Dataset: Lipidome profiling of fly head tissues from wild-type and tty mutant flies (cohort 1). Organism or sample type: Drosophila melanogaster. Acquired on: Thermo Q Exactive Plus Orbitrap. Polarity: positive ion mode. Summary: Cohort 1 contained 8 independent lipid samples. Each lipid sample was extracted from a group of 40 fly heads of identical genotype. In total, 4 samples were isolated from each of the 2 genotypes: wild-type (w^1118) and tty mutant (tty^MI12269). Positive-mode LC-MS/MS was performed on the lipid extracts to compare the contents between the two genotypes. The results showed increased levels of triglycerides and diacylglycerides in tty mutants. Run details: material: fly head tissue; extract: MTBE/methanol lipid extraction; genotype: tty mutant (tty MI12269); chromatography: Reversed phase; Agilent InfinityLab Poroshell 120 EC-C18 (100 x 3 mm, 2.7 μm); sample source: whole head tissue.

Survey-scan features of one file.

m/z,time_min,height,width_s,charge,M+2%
594.944,13.00,1.3e5,47,-,-
601.461,13.00,1.1e5,9,-,-
553.638,13.00,8.2e4,6,-,-
411.383,13.00,6.0e4,10,-,-
776.542,13.01,4.2e5,18,1,-
597.488,13.02,3.1e5,10,1,-
534.451,13.02,3.0e5,4,-,-
814.605,13.02,2.1e5,10,-,-
794.508,13.02,1.8e5,12,1,-
642.505,13.02,1.7e5,11,-,-
692.502,13.02,1.5e5,9,-,-
722.513,13.02,1.2e5,9,-,-
597.473,13.02,1.1e5,11,-,-
598.464,13.02,9.6e4,10,-,-
644.389,13.02,7.4e4,4,-,-
704.566,13.03,2.4e5,10,1,-
856.591,13.03,2.2e5,13,1,-
598.504,13.03,1.9e5,5,-,-
839.564,13.03,1.8e5,12,-,-
490.462,13.03,1.3e5,7,-,-
913.590,13.03,1.3e5,10,-,-
364.233,13.03,9.4e4,4,-,-
538.519,13.03,8.5e4,12,-,-
621.974,13.03,6.6e4,3,-,-
301.141,13.03,5.1e4,4,-,-
579.534,13.04,2.7e5,11,-,-
381.372,13.04,2.0e5,10,-,-
458.420,13.04,1.4e5,8,-,-
767.543,13.04,1.4e5,4,2,-
409.404,13.04,1.3e5,11,-,-
313.273,13.04,1.1e5,9,-,-
457.461,13.04,7.6e4,6,-,-
710.916,13.05,2.5e5,12,-,-
548.467,13.05,2.2e5,7,-,-
751.456,13.05,1.8e5,6,-,-
809.574,13.05,1.2e5,16,-,-
311.258,13.05,1.0e5,9,-,-
475.418,13.05,8.8e4,4,-,-
469.329,13.05,7.3e4,6,-,-
528.453,13.06,2.1e5,11,-,-
518.493,13.06,1.5e5,8,-,-
857.674,13.06,1.4e5,10,-,-
573.458,13.06,9.4e4,4,-,-
679.499,13.06,8.2e4,5,-,-
416.373,13.06,7.9e4,5,-,-
853.564,13.06,7.7e4,5,-,-
536.504,13.07,5.3e5,8,1,-
554.514,13.07,4.4e5,9,1,-
649.528,13.07,2.7e5,8,-,-
580.538,13.07,1.7e5,8,-,-
589.555,13.07,1.6e5,5,-,-
383.352,13.07,1.4e5,7,-,-
862.552,13.07,1.3e5,4,-,-
506.420,13.07,8.5e4,4,-,-
493.408,13.07,7.6e4,4,-,-
709.548,13.08,5.3e5,9,-,-
680.544,13.08,3.6e5,12,1,-
808.570,13.08,2.4e5,12,-,-
608.608,13.08,1.6e5,11,-,-
846.585,13.08,1.5e5,7,-,-
535.455,13.08,1.1e5,10,-,-
574.474,13.09,1.1e5,5,-,-
426.430,13.09,1.1e5,16,-,-
382.376,13.09,5.8e4,5,-,-
679.540,13.10,5.0e5,9,-,-
772.548,13.10,2.2e5,4,-,-
849.585,13.10,2.1e5,8,1,-
491.409,13.10,1.6e5,9,-,-
685.528,13.10,1.2e5,6,-,-
755.891,13.10,1.0e5,9,-,-
678.497,13.11,4.1e5,10,-,-
573.461,13.11,1.9e5,4,-,-
766.537,13.11,1.9e5,9,-,-
710.554,13.11,1.2e5,3,-,-
781.055,13.11,1.1e5,4,-,-
815.609,13.11,1.1e5,10,-,-
843.659,13.11,1.0e5,5,-,-
380.339,13.13,3.4e5,10,-,-
624.520,13.13,1.8e5,9,-,-
516.453,13.13,1.3e5,4,-,-
870.377,13.13,1.1e5,6,-,-
713.899,13.13,8.4e4,10,-,-
764.543,13.13,5.4e5,10,1,-
815.562,13.13,3.2e5,5,-,-
802.557,13.13,2.6e5,23,-,-
883.609,13.13,1.3e5,9,-,-
497.420,13.13,9.0e4,4,-,-
806.557,13.14,2.5e5,9,-,-
840.623,13.14,1.6e5,9,-,-
834.585,13.14,1.5e5,6,-,-
794.568,13.14,1.3e5,7,-,-
594.944,13.14,9.8e4,5,-,-
403.232,13.14,8.3e4,3,-,-
574.491,13.15,3.7e5,7,-,-
605.550,13.15,2.8e5,6,-,-
767.526,13.15,2.3e5,8,-,-
742.582,13.15,1.7e5,9,1,-
509.420,13.15,1.4e5,14,-,-
508.405,13.15,1.2e5,8,-,-
521.512,13.16,2.9e5,6,-,-
812.542,13.16,1.6e5,5,-,-
395.331,13.16,1.5e5,5,-,-
762.649,13.16,1.0e5,6,-,-
566.212,13.16,7.8e4,5,-,-
397.346,13.17,3.7e5,8,-,-
883.690,13.17,1.6e5,4,-,-
803.561,13.17,1.1e5,4,-,-
432.332,13.17,6.8e4,5,-,-
814.559,13.18,5.3e5,16,-,-
766.521,13.18,3.7e5,6,-,-
801.610,13.18,3.1e5,6,1,-
820.524,13.18,2.0e5,8,-,-
357.336,13.18,1.9e5,8,-,-
686.474,13.18,1.7e5,7,-,-
606.554,13.18,1.6e5,7,-,-
643.516,13.18,1.6e5,9,-,-
572.525,13.18,1.4e5,9,-,-
520.494,13.18,1.3e5,11,-,-
781.873,13.18,1.3e5,8,-,-
521.494,13.18,1.0e5,6,-,-
523.472,13.18,9.2e4,5,-,-
815.627,13.19,4.3e5,9,1,-
691.538,13.19,3.5e5,6,1,-
430.389,13.19,2.5e5,7,-,-
682.561,13.19,2.2e5,11,-,-
479.409,13.19,2.1e5,7,-,-
869.372,13.19,1.9e5,11,-,-
516.426,13.19,1.8e5,9,-,-
769.053,13.19,1.7e5,5,-,-
487.426,13.19,1.3e5,4,-,-
507.402,13.19,2.9e5,10,-,-
737.641,13.19,2.3e5,8,-,-
538.520,13.19,1.5e5,6,-,-
520.488,13.19,1.3e5,8,-,-
573.473,13.20,3.4e5,9,-,-
469.416,13.21,2.0e5,9,-,-
769.537,13.21,2.0e5,11,-,-
398.350,13.21,1.1e5,10,-,-
683.565,13.21,1.0e5,7,-,-
318.191,13.21,1.0e5,25,-,-
674.531,13.22,3.0e5,6,-,-
530.478,13.22,1.9e5,10,-,-
511.492,13.22,1.6e5,6,-,-
395.331,13.22,1.1e5,3,-,-
774.564,13.24,1.5e5,7,-,-
673.527,13.25,5.5e5,12,-,-
552.462,13.25,2.4e5,13,-,-
510.488,13.25,5.0e5,5,-,-
841.642,13.25,4.8e5,10,1,-
486.423,13.25,3.5e5,10,-,-
600.480,13.25,2.0e5,11,-,-
827.626,13.26,4.6e5,4,-,-
600.492,13.26,2.1e5,3,-,-
363.227,13.26,8.7e4,9,-,-
722.512,13.27,3.2e5,9,1,-
792.537,13.27,2.8e5,16,1,-
599.480,13.27,2.4e5,5,-,-
784.512,13.27,2.0e5,7,-,-
744.535,13.28,4.9e5,9,-,-
600.507,13.28,4.3e5,9,-,-
720.588,13.28,3.6e5,8,-,-
534.488,13.28,1.6e5,9,-,-
492.478,13.28,1.4e5,8,-,-
308.279,13.28,1.2e5,5,-,-
843.649,13.29,1.6e5,5,-,-
434.284,13.29,1.3e5,5,-,-
741.169,13.29,1.1e5,5,-,-
778.615,13.30,2.4e5,7,-,-
573.471,13.30,1.4e5,8,-,-
540.462,13.31,5.0e5,10,-,-
878.574,13.31,1.3e5,3,-,-
551.494,13.31,1.2e5,4,-,-
550.476,13.32,2.8e5,3,-,-
703.538,13.32,2.0e5,12,-,-
549.474,13.32,4.3e5,5,-,-
694.519,13.32,3.5e5,8,-,-
763.529,13.32,1.2e5,8,-,-
791.626,13.33,4.9e5,11,1,-
833.674,13.33,1.5e5,9,-,-
368.388,13.34,1.7e5,6,-,-
757.910,13.34,1.6e5,9,1,-
599.487,13.35,4.0e5,7,-,-
549.464,13.35,2.8e5,3,1,-
388.415,13.35,2.3e5,9,-,-
859.690,13.36,3.2e5,10,-,-
600.491,13.36,3.0e5,4,-,-
845.674,13.36,2.2e5,6,-,-
724.573,13.36,2.0e5,5,-,-
533.417,13.36,1.2e5,7,-,-
796.583,13.37,4.4e5,11,1,-
828.630,13.37,2.1e5,11,-,-
541.466,13.37,2.0e5,5,-,-
724.528,13.37,1.9e5,10,-,-
707.571,13.37,1.5e5,7,-,-
680.513,13.38,2.2e5,10,-,-
777.610,13.38,3.1e5,11,-,-
677.549,13.38,2.6e5,9,-,-
703.591,13.38,2.3e5,10,-,-
769.558,13.38,2.3e5,6,2,-
540.159,13.38,1.2e5,5,-,-
434.284,13.39,8.6e4,5,-,-
816.623,13.40,1.9e5,8,-,-
702.588,13.41,4.7e5,9,-,-
511.436,13.41,4.3e5,12,1,-
759.236,13.41,2.3e5,12,-,-
425.362,13.41,1.8e5,9,-,-
578.660,13.41,1.6e5,11,-,-
860.694,13.42,1.8e5,7,-,-
481.425,13.44,5.6e5,9,1,-
576.479,13.44,2.0e5,3,-,-
549.460,13.44,1.6e5,10,-,-
327.008,13.44,1.2e5,4,-,-
756.622,13.44,2.3e5,12,-,-
768.588,13.44,1.4e5,8,-,-
577.509,13.45,2.6e5,6,-,-
804.630,13.46,3.5e5,9,-,-
575.468,13.46,2.3e5,9,-,-
499.435,13.47,2.5e5,9,-,-
576.493,13.48,3.2e5,9,-,-
717.131,13.48,1.7e5,9,-,-
507.441,13.48,1.6e5,19,-,-
669.532,13.49,2.5e5,6,-,-
731.570,13.49,2.3e5,6,-,-
537.507,13.49,1.8e5,10,-,-
360.180,13.49,1.3e5,16,-,-
575.489,13.50,4.9e5,6,-,-
543.482,13.50,4.7e5,15,-,-
796.593,13.50,4.3e5,10,-,-
714.588,13.50,2.6e5,13,-,-
708.576,13.50,2.3e5,3,1,-
388.342,13.50,1.5e5,12,-,-
650.512,13.51,2.7e5,5,-,-
381.351,13.51,1.2e5,6,-,-
307.248,13.51,8.6e4,6,-,-
819.650,13.52,1.4e5,9,-,-
536.504,13.53,5.3e5,8,-,-
582.473,13.53,5.0e5,9,-,-
808.572,13.53,1.7e5,5,-,-
754.477,13.53,1.5e5,11,-,-
885.705,13.53,1.4e5,10,-,-
726.587,13.54,4.5e5,12,1,-
602.504,13.54,2.6e5,3,-,-
778.559,13.54,2.5e5,11,-,-
724.527,13.54,2.3e5,10,1,-
575.479,13.54,2.2e5,5,-,-
460.363,13.54,1.4e5,3,-,-
712.571,13.54,1.4e5,6,-,-
715.909,13.54,1.2e5,11,-,-
602.492,13.54,1.2e5,9,-,-
830.646,13.56,2.5e5,13,-,-
786.528,13.56,2.2e5,10,-,-
713.560,13.56,2.2e5,8,-,-
746.603,13.56,2.1e5,5,-,-
472.509,13.56,1.4e5,10,-,-
707.571,13.57,1.0e5,5,-,-
601.503,13.57,2.5e5,18,-,-
583.476,13.57,2.0e5,7,-,-
792.575,13.57,1.5e5,14,-,-
533.884,13.57,1.2e5,5,-,-
770.613,13.58,4.4e5,9,-,-
844.661,13.58,3.5e5,12,-,-
718.572,13.58,2.9e5,6,-,-
519.441,13.58,1.6e5,6,-,-
711.567,13.58,1.6e5,11,-,-
454.462,13.58,1.5e5,3,-,-
370.201,13.58,1.2e5,9,-,-
731.424,13.58,9.6e4,4,-,-
662.476,13.58,8.6e4,3,-,-
811.603,13.59,2.2e5,9,-,-
603.505,13.59,1.0e5,4,-,-
406.280,13.59,9.2e4,4,-,-
329.005,13.59,8.6e4,9,-,-
399.347,13.59,6.7e4,4,-,-
766.526,13.60,2.0e5,11,-,-
601.507,13.60,1.9e5,6,-,-
678.562,13.60,1.2e5,6,-,-
344.157,13.60,1.0e5,10,-,-
548.526,13.61,1.6e5,8,-,-
738.647,13.61,1.3e5,5,-,-
743.176,13.61,7.7e4,6,-,-
332.149,13.62,8.7e4,6,-,-
602.523,13.63,5.1e5,9,-,-
556.530,13.63,3.4e5,12,-,-
677.560,13.63,2.5e5,9,-,-
671.548,13.63,2.1e5,9,-,-
566.550,13.63,1.0e5,2,-,-
810.601,13.64,4.2e5,5,-,-
601.493,13.64,3.6e5,4,-,-
544.484,13.64,1.7e5,5,-,-
549.519,13.64,1.4e5,6,-,-
726.543,13.64,5.2e5,7,-,-
829.643,13.64,3.7e5,12,-,-
771.617,13.64,2.0e5,10,-,-
747.617,13.64,2.0e5,9,-,-
549.525,13.64,1.6e5,2,-,-
548.508,13.64,1.3e5,7,-,-
703.510,13.64,1.0e5,4,-,-
575.489,13.65,2.0e5,14,-,-
575.479,13.65,1.8e5,7,-,-
589.519,13.65,1.0e5,3,-,-
544.457,13.66,5.2e5,9,-,-
798.600,13.66,5.0e5,7,-,-
581.497,13.66,4.1e5,10,1,-
677.531,13.66,3.6e5,7,-,-
548.517,13.66,2.4e5,9,-,-
861.705,13.66,2.0e5,11,1,-
818.590,13.66,1.9e5,5,-,-
759.918,13.66,1.2e5,11,-,-
741.893,13.66,1.1e5,12,-,-
535.433,13.67,2.8e5,6,-,-
790.678,13.67,2.1e5,8,-,-
539.350,13.67,1.8e5,6,-,-
710.593,13.67,1.8e5,7,-,-
845.664,13.67,1.0e5,9,-,-
448.350,13.68,1.1e5,5,-,-
540.526,13.69,1.9e5,10,-,-
337.346,13.69,1.7e5,5,-,-
695.532,13.69,8.7e4,5,-,-
714.544,13.70,5.5e5,12,1,-
702.563,13.70,2.9e5,6,-,-
600.556,13.70,2.2e5,5,-,-
533.487,13.70,2.1e5,7,-,-
327.008,13.70,1.5e5,8,-,-
545.461,13.70,1.3e5,6,-,-
746.614,13.70,4.6e5,10,-,-
538.347,13.70,4.0e5,5,-,-
799.604,13.70,2.7e5,9,-,-
325.195,13.70,2.6e5,9,-,-
614.180,13.70,2.3e5,4,-,-
558.509,13.70,2.2e5,9,-,-
768.553,13.70,2.2e5,6,1,-
562.519,13.70,2.2e5,3,-,-
745.593,13.70,1.9e5,5,1,-
533.884,13.71,1.3e5,5,-,-
602.493,13.71,1.1e5,8,-,-
578.508,13.74,4.2e5,5,1,-
559.512,13.74,1.1e5,5,-,-
521.513,13.75,2.9e5,7,-,-
459.424,13.75,2.7e5,9,-,-
540.471,13.75,2.3e5,11,-,-
717.928,13.75,1.6e5,8,-,-
337.273,13.75,1.6e5,9,-,-
332.149,13.75,1.6e5,6,-,-
818.590,13.75,1.2e5,5,-,-
449.330,13.76,1.5e5,9,-,-
551.218,13.76,1.5e5,7,-,-
719.156,13.76,1.4e5,10,-,-
568.530,13.76,1.2e5,9,-,-
791.627,13.76,9.5e4,3,-,-
606.509,13.76,5.2e5,10,-,-
809.585,13.76,2.7e5,9,-,-
549.527,13.76,1.2e5,3,-,-
536.437,13.76,8.5e4,6,-,-
584.525,13.77,1.9e5,5,-,-
448.350,13.77,9.9e4,5,-,-
552.215,13.77,9.0e4,5,-,-
798.608,13.80,3.4e5,8,1,-
570.473,13.80,2.4e5,8,-,-
561.449,13.80,2.2e5,9,-,-
318.191,13.80,9.1e4,8,-,-
569.497,13.81,2.8e5,16,-,-
607.513,13.81,2.1e5,8,-,-
818.644,13.81,1.0e5,4,-,-
550.218,13.82,3.4e5,10,-,-
771.609,13.82,3.1e5,8,-,-
578.509,13.82,2.1e5,9,-,-
751.594,13.82,1.2e5,13,-,-
604.511,13.83,1.5e5,6,-,-
781.555,13.83,9.0e4,4,-,-
594.945,13.83,8.9e4,8,-,-
604.523,13.83,2.2e5,12,-,-
821.665,13.83,1.5e5,5,-,-
397.383,13.84,8.4e4,5,-,-
777.610,13.85,2.2e5,10,-,-
577.485,13.85,1.5e5,13,-,-
571.476,13.85,1.5e5,9,-,-
743.913,13.85,1.0e5,10,-,-
770.605,13.86,4.8e5,7,-,-
808.582,13.86,4.0e5,12,-,-
540.535,13.86,3.2e5,8,-,-
509.456,13.86,2.9e5,8,1,-
705.581,13.86,2.6e5,8,-,-
595.512,13.86,2.0e5,4,-,-
717.581,13.86,1.7e5,3,-,-
626.572,13.86,1.6e5,8,-,-
663.544,13.86,1.6e5,5,-,-
633.528,13.86,1.5e5,11,-,-
527.467,13.86,1.4e5,6,-,-
749.569,13.86,1.1e5,4,-,-
603.519,13.87,3.0e5,5,-,-
541.538,13.87,2.0e5,6,-,-
720.589,13.87,1.8e5,10,-,-
605.523,13.87,1.7e5,4,-,-
745.202,13.87,1.2e5,13,-,-
399.347,13.87,8.1e4,4,-,-
604.538,13.88,5.2e5,13,-,-
736.609,13.88,1.2e5,10,-,-
442.462,13.88,9.4e4,13,-,-
733.584,13.89,1.3e5,5,-,-
587.465,13.92,1.5e5,9,-,-
